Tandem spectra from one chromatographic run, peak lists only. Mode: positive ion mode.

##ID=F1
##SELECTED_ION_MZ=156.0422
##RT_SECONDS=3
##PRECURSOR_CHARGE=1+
mz         Abund
---------------------
55.9352    4
72.9378    61
73.9381    5
74.0971    19
74.9381    3
90.9481    23
91.9486    2
108.9585   4
113.9639   85
114.9486   2
114.9654   7
115.9640   13
130.0633   11
131.9743   59
132.9591   3
132.9763   6
133.9744   6
156.0420   100

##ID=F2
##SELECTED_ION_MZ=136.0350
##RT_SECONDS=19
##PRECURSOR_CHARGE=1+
mz         Abund
---------------------
53.9399    3
56.9656    3
84.9603    3
90.9482    3
91.0545    5
94.9005    2
97.0081    12
99.0036    18
104.0090   2
111.0235   5
111.9685   3
113.0191   41
117.9599   5
122.0194   100
126.9555   6
134.0392   2
136.0349   33

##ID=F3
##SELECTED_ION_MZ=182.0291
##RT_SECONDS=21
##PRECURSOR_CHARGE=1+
mz         Abund
---------------------
80.9457    2
113.9641   15
116.9663   11
130.9821   15
131.9743   8
140.0670   2
144.9972   13
155.9748   6
156.9974   6
158.0169   3
159.0130   100
159.9691   3
160.0145   5
168.0133   4
176.9808   6

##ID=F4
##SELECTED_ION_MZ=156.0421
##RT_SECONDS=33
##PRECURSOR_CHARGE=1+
mz         Abund
---------------------
55.9352    3
56.9655    3
72.9378    75
73.9383    4
74.0971    14
74.9381    4
90.9482    24
108.9583   5
113.9639   89
114.9479   2
114.9649   9
115.9643   18
128.9514   2
130.0629   12
131.9743   54
132.9775   9
133.9744   7
156.0420   100

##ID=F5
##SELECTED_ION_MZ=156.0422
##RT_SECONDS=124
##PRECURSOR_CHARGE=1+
mz         Abund
---------------------
56.9655    3
72.9378    67
73.9382    4
74.0971    15
74.9382    5
90.9482    26
91.9487    2
108.9586   7
113.9640   100
114.9656   8
115.9641   14
130.0630   14
131.9744   61
132.9585   3
132.9765   7
133.9747   7
156.0421   100

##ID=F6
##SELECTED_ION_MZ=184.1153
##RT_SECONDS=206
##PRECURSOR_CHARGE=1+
mz         Abund
---------------------
60.9584    10
61.0111    9
77.0061    6
79.0216    20
81.0705    22
84.9603    100
93.0372    18
95.0164    38
101.9501   8
102.9706   25
116.0017   5
120.9812   12
134.0123   8
137.9711   10
143.9968   9
161.0993   43
162.0078   33
180.0178   6

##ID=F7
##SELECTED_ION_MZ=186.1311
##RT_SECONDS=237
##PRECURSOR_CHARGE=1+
mz         Abund
---------------------
52.9561    10
61.0112    21
75.0267    14
77.0062    19
79.0216    65
84.9602    38
93.0372    69
95.0164    40
102.9707   16
107.0529   13
127.0244   11
135.0080   18
145.1051   12
163.0025   29
163.1151   100

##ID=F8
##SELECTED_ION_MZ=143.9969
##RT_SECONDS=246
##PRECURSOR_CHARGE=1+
mz         Abund
---------------------
56.9655    2
79.0183    5
84.9602    47
88.0236    4
97.0080    9
102.9706   11
120.0238   11
120.9810   6
121.9663   10
122.0194   100
134.0127   2

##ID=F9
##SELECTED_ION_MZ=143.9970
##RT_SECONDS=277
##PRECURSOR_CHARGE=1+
mz         Abund
---------------------
56.9656    3
79.0185    15
84.9603    51
88.0237    12
97.0081    9
102.9707   11
120.0237   9
120.9809   7
121.9664   15
122.0194   100
134.0122   3

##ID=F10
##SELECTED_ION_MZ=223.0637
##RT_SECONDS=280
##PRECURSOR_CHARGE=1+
mz         Abund
---------------------
61.0197    12
155.9751   24
176.9804   82
194.9918   30
199.9966   100
200.9724   17
207.1051   14
223.0634   75

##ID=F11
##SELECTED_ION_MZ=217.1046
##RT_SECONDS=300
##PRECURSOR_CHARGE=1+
mz         Abund
---------------------
80.8882    6
80.9484    10
157.0261   20
196.7665   7
204.9515   7
217.1042   100

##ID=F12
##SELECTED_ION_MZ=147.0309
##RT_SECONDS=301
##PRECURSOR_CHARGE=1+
mz         Abund
---------------------
56.9656    4
61.8901    4
64.9279    11
64.9552    6
84.9793    5
88.9529    7
97.0082    5
102.9895   12
104.9082   6
110.9133   5
122.0194   17
123.9644   70
124.0150   100
130.0287   28
142.0257   16

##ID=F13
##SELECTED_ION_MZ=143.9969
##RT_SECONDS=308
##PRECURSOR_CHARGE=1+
mz         Abund
---------------------
56.9656    5
60.9584    3
62.9296    3
79.0185    27
84.9603    63
88.0237    17
97.0081    8
102.9706   14
120.0239   9
120.9810   8
121.9663   16
122.0194   100
134.0128   4
143.9971   2

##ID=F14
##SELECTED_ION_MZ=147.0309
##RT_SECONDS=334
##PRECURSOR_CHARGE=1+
mz         Abund
---------------------
56.9654    7
64.9280    14
69.0340    8
88.9535    6
91.9022    6
97.0079    7
104.9078   6
105.9544   14
114.9402   6
122.0198   10
123.0226   6
123.9645   86
124.0151   100
130.0295   31
142.0255   23
147.0313   10

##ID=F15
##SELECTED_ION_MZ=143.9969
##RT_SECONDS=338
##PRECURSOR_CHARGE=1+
mz         Abund
---------------------
56.9656    8
60.9584    2
62.9298    3
70.0132    5
79.0185    47
84.9603    83
88.0237    45
90.0198    2
97.0082    10
102.9707   20
103.9557   3
116.0021   2
120.0237   6
120.9651   3
120.9809   10
121.9663   29
122.0194   100
134.0122   7

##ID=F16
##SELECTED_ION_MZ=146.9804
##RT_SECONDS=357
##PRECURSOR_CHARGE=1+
mz         Abund
---------------------
56.9653    6
57.0795    4
64.9280    13
73.8872    5
91.0548    17
97.0078    6
102.9895   8
105.9544   7
111.9945   9
119.0494   45
122.0195   18
123.0231   6
123.9645   100
124.0151   92
130.0287   27
130.9586   5
142.0254   17
146.9816   12

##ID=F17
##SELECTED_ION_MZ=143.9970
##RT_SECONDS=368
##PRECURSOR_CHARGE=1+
mz         Abund
---------------------
56.9656    12
60.9583    4
62.9299    8
70.0130    10
79.0185    82
84.9603    99
88.0237    78
97.0082    8
97.0289    4
102.9706   27
103.9562   5
116.0022   5
120.0238   5
120.9652   4
120.9811   15
121.9664   58
122.0195   100
134.0127   8

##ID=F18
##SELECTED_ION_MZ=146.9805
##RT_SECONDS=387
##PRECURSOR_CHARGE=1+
mz         Abund
---------------------
56.9656    7
64.9280    17
86.1170    4
88.9533    5
97.0080    4
102.9899   5
104.9080   4
105.9538   7
111.9944   5
122.0192   6
123.9645   100
124.0151   49
130.0288   16
142.0252   11
146.9804   5

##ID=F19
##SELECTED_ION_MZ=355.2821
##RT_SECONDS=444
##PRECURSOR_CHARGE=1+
mz         Abund
---------------------
55.0329    3
79.0215    6
91.8996    4
93.0371    10
95.0165    11
100.0754   4
117.0733   8
122.1351   3
123.9463   4
131.0890   7
144.9412   4
232.1244   5
308.8972   5
352.3324   4
355.2817   100

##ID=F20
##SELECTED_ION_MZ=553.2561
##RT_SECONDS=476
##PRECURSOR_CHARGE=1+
mz         Abund
---------------------
55.0530    6
55.8968    5
80.9488    10
91.8983    10
111.9327   8
126.0719   7
150.0637   8
162.8293   6
173.8258   7
553.2543   100

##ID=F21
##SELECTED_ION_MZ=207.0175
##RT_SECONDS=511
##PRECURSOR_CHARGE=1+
mz         Abund
---------------------
115.9642   100
116.9724   5
124.0870   2
133.9746   47
148.0865   3
156.9905   9
165.1136   4
165.9913   6
184.0014   18

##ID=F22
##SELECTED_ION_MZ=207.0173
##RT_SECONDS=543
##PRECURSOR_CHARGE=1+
mz         Abund
---------------------
115.9642   100
116.9725   5
124.0873   3
133.9746   47
148.0872   2
156.9906   8
165.1136   5
165.9910   8
184.0016   16

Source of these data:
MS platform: Q Exactive
Method: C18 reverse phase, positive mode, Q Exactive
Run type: blank
Study: ONR Primary - Stool and Plasma
